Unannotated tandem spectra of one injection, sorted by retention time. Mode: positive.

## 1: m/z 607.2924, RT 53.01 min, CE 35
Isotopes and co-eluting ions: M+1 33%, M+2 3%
547.321,999 548.321,248 575.234,62

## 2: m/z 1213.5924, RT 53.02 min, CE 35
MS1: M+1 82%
824.705,146 932.133,64 957.920,122 1121.603,999 1156.602,182 1169.040,208 1185.595,199 1195.390,782

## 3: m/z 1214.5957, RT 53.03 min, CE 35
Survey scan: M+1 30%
620.343,231 672.433,406 905.698,178 983.567,143 992.880,168 1121.655,310 1123.067,999 1138.407,282 1142.707,594 1196.781,218

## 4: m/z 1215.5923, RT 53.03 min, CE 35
548.522,557 608.673,651 739.030,671 812.245,442 819.516,282 911.501,399 1005.823,403 1122.812,999 1123.755,322 1168.165,518

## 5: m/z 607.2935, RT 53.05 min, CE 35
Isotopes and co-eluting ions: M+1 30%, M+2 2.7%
547.340,999 548.321,302 575.294,64

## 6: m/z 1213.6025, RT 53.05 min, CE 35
824.359,519 935.701,314 1011.572,152 1042.714,190 1121.775,999 1142.376,290 1154.786,166 1155.721,274 1181.073,326 1195.385,473

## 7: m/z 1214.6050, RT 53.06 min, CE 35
823.728,352 837.810,447 1013.827,316 1082.798,632 1085.400,463 1094.517,281 1122.908,848 1155.528,323 1156.525,999 1164.813,303

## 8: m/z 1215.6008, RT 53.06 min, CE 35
685.291,400 749.067,633 891.692,571 900.526,364 1005.937,694 1121.629,501 1122.927,999 1123.979,728 1186.596,267 1196.751,402

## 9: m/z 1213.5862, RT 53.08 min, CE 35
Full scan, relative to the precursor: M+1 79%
749.801,240 1077.140,209 1112.730,401 1121.643,999 1155.324,250 1156.746,173 1175.704,292 1180.882,458 1185.873,136 1195.745,210

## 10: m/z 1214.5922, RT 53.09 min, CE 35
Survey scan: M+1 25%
910.103,144 1068.484,343 1121.833,765 1122.585,999 1155.151,134 1155.755,137 1181.974,190 1195.728,147 1196.676,365 1197.438,156

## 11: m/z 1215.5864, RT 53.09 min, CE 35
547.190,630 608.320,999 630.380,380 811.906,470 885.574,359 1121.589,280 1122.786,747 1123.774,331 1186.389,380 1197.907,434

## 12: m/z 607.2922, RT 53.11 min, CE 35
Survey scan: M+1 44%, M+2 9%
547.254,999 548.308,265 575.291,57

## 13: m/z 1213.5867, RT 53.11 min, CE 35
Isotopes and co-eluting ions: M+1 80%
732.864,221 739.646,330 865.721,330 1121.544,999 1150.908,289 1155.388,687 1181.559,685 1184.601,565 1195.767,287 1197.402,421

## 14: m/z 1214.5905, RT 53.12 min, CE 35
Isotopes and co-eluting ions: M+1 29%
612.442,103 644.887,209 908.750,103 967.641,197 980.281,193 1121.617,999 1146.963,115 1155.443,362 1173.868,236 1186.447,176

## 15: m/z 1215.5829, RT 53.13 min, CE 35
777.703,177 915.808,264 947.575,188 959.381,267 1121.720,193 1122.522,999 1123.472,350 1154.620,197 1156.974,192 1197.970,315

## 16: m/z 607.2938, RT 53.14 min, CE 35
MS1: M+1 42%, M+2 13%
547.301,999 548.367,270 575.345,65

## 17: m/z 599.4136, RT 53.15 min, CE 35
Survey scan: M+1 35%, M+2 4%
221.271,129 233.242,52 281.126,62 299.216,46 377.174,55 415.339,51 441.388,63 507.403,999 563.508,79 581.414,273

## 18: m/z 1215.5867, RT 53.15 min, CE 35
571.352,270 780.646,372 1050.614,253 1122.140,999 1122.801,331 1124.017,205 1126.766,380 1136.844,205 1157.964,174 1196.762,170

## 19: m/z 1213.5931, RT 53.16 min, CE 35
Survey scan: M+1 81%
561.664,442 772.008,536 1061.503,392 1066.613,515 1099.897,500 1121.506,540 1152.156,566 1155.729,444 1166.796,288 1195.180,999

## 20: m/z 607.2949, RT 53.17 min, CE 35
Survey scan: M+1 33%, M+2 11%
547.296,999 548.332,264 575.272,67

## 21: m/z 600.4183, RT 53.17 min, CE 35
221.172,170 281.353,59 364.302,58 377.231,59 441.273,70 507.311,999 508.298,290 563.314,95 581.402,523 582.381,175

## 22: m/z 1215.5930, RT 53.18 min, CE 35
565.836,328 840.683,134 954.541,364 1024.689,214 1065.783,370 1122.770,999 1123.806,190 1185.120,196 1187.712,276 1196.769,482

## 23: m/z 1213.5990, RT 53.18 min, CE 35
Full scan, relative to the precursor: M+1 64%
597.137,155 605.477,186 824.714,260 831.944,395 931.604,177 960.543,148 1046.366,260 1069.412,167 1121.673,999 1145.735,179

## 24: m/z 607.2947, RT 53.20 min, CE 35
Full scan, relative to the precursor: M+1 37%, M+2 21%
547.334,999 548.322,275 575.288,59

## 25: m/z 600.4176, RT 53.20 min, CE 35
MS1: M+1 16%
221.037,161 281.265,91 299.262,58 415.232,61 441.334,82 507.363,999 508.444,409 563.352,86 581.348,433 582.388,185

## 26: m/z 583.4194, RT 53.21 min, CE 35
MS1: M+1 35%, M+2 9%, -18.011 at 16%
209.198,42 221.205,160 247.257,41 375.337,50 385.302,57 399.270,70 425.377,96 491.397,999 547.476,62 565.378,223

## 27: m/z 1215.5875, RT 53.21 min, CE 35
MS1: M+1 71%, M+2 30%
480.527,121 606.960,319 826.319,183 1012.619,281 1094.423,84 1113.992,250 1118.275,97 1122.676,999 1197.306,102

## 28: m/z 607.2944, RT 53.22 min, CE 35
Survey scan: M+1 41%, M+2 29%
547.306,999 548.353,265 575.253,56

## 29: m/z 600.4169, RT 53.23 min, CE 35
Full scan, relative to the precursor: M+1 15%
221.129,139 281.252,74 299.231,64 364.258,57 441.312,66 507.283,999 508.330,373 563.399,65 581.367,508 582.368,196

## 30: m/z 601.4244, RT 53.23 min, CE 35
221.170,128 222.211,76 378.227,81 442.416,85 507.432,336 508.327,999 509.429,200 564.422,120 582.399,700 583.403,147

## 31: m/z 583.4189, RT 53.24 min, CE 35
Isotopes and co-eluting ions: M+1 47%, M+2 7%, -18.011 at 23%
209.099,42 221.217,158 375.361,54 377.336,51 385.329,62 399.281,66 425.436,105 491.412,999 547.528,40 565.338,307

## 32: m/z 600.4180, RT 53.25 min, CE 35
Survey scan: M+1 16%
221.103,172 233.236,67 287.199,49 377.297,62 441.332,60 507.337,999 508.356,352 563.433,86 581.370,488 582.477,185

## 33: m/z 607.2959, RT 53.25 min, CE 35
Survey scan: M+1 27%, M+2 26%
547.332,999 548.402,281 575.304,61

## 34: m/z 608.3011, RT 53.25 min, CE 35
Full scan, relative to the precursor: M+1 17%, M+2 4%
547.299,999 548.340,408 549.346,42 575.301,63

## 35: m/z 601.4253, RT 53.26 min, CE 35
221.035,125 222.242,86 378.356,73 442.443,77 507.403,232 508.383,999 509.360,266 564.431,115 582.371,683 583.503,186

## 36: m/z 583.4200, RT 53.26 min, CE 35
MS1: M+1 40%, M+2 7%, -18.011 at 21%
207.157,47 209.157,54 221.155,137 375.281,48 399.399,56 425.418,96 477.389,49 491.331,999 547.305,70 565.342,308

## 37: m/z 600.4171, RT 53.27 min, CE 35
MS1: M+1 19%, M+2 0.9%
221.070,177 281.197,66 364.210,72 441.331,77 493.343,75 507.336,999 508.371,443 563.397,99 581.372,534 582.481,225

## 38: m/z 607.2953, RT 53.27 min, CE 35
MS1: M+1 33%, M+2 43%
547.322,999 548.320,257 575.303,63

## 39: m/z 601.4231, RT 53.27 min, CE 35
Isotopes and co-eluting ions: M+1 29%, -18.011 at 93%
221.152,139 222.147,89 378.228,67 442.370,81 507.434,259 508.318,999 509.315,320 564.402,149 582.399,710 583.395,215

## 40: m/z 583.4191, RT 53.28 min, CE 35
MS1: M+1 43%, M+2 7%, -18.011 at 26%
209.176,61 221.238,175 375.361,72 377.308,54 385.341,76 399.348,55 425.356,98 491.422,999 547.522,54 565.373,384

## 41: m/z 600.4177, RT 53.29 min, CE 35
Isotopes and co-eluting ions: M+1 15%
209.183,67 221.088,147 281.291,76 377.282,83 441.340,77 507.377,999 508.370,410 563.454,107 581.350,469 582.379,198

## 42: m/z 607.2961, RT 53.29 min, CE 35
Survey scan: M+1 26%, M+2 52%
547.320,999 548.314,291 575.233,64

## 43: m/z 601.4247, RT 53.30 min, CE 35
221.065,115 222.155,77 378.228,76 442.329,75 507.299,212 508.335,999 509.422,255 564.411,107 582.363,696 583.415,165

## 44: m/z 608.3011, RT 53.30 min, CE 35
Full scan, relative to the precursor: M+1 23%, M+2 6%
547.292,999 548.321,391 549.370,61 575.279,56

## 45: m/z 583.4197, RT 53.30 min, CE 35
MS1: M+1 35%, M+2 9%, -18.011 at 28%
207.219,61 221.107,171 247.155,59 385.237,99 399.313,66 425.315,109 490.658,67 491.335,999 547.437,66 565.378,477

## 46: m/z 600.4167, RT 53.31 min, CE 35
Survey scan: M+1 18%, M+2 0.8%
221.260,158 281.237,71 364.352,65 377.325,72 391.335,68 441.364,75 507.382,999 508.368,474 581.379,607 582.436,206

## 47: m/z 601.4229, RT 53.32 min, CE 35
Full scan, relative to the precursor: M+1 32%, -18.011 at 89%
221.082,127 222.186,98 365.333,83 442.381,85 507.511,247 508.400,999 509.345,321 564.496,108 582.379,782 583.479,200

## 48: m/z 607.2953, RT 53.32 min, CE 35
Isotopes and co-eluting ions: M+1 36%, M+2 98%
547.302,999 548.298,265 575.339,72

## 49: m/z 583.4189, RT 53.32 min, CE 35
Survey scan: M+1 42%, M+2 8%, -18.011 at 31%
221.123,205 261.240,46 375.312,72 377.218,48 385.388,61 425.393,97 477.398,67 491.329,999 547.423,73 565.492,377

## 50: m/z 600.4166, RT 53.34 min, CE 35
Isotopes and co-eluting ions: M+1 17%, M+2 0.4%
221.096,157 233.211,57 281.175,65 377.296,80 441.340,78 507.307,999 508.385,333 563.329,67 581.350,421 582.476,182

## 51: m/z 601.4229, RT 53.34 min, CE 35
221.204,131 222.173,82 378.218,70 442.237,82 507.395,280 508.319,999 509.399,204 564.374,95 582.371,686 583.352,166

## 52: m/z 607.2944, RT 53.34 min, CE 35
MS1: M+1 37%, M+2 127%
547.292,999 548.278,259 575.296,62

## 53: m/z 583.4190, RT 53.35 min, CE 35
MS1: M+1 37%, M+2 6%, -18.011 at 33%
221.164,172 247.221,50 375.330,71 377.310,58 399.451,58 425.365,91 491.310,999 509.385,48 547.392,75 565.475,395

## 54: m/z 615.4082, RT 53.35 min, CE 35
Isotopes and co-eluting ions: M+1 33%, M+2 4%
221.243,159 285.322,85 286.260,236 337.306,86 389.296,97 505.409,150 523.345,918 541.453,168 579.313,105 597.450,999

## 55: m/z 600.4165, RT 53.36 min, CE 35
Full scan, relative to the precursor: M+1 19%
209.230,63 221.099,179 233.247,64 281.226,67 441.223,84 507.329,999 508.403,340 563.393,91 581.375,488 582.389,185

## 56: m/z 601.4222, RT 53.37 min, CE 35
222.202,65 365.351,63 377.149,61 442.424,77 507.546,262 508.367,999 509.311,242 564.422,91 582.422,714 583.441,129

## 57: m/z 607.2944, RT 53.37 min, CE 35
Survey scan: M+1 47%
395.158,48 547.298,999 548.281,271 575.322,51

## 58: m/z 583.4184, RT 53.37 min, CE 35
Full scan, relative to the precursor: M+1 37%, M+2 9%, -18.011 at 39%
209.243,58 221.206,173 375.330,69 377.208,52 399.390,124 425.467,104 477.172,51 491.405,999 547.397,91 565.479,396

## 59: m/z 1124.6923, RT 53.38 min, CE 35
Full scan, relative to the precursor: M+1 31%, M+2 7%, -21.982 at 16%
994.630,47 995.687,78 1038.688,41 1065.724,680 1066.687,999 1067.714,62 1096.721,45 1105.644,135 1106.641,284

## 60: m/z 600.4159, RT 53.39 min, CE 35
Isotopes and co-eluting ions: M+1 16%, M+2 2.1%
221.260,160 281.125,52 364.357,59 377.342,79 441.324,87 507.366,999 508.399,379 563.378,82 581.415,470 582.506,171

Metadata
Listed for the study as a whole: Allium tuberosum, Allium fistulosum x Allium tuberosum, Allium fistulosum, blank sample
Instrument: LTQ-FT (Thermo Fisher Scientific)
Run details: tissue: leaf; cultivar: Kinumidori; organism: Allium tuberosum
Dataset: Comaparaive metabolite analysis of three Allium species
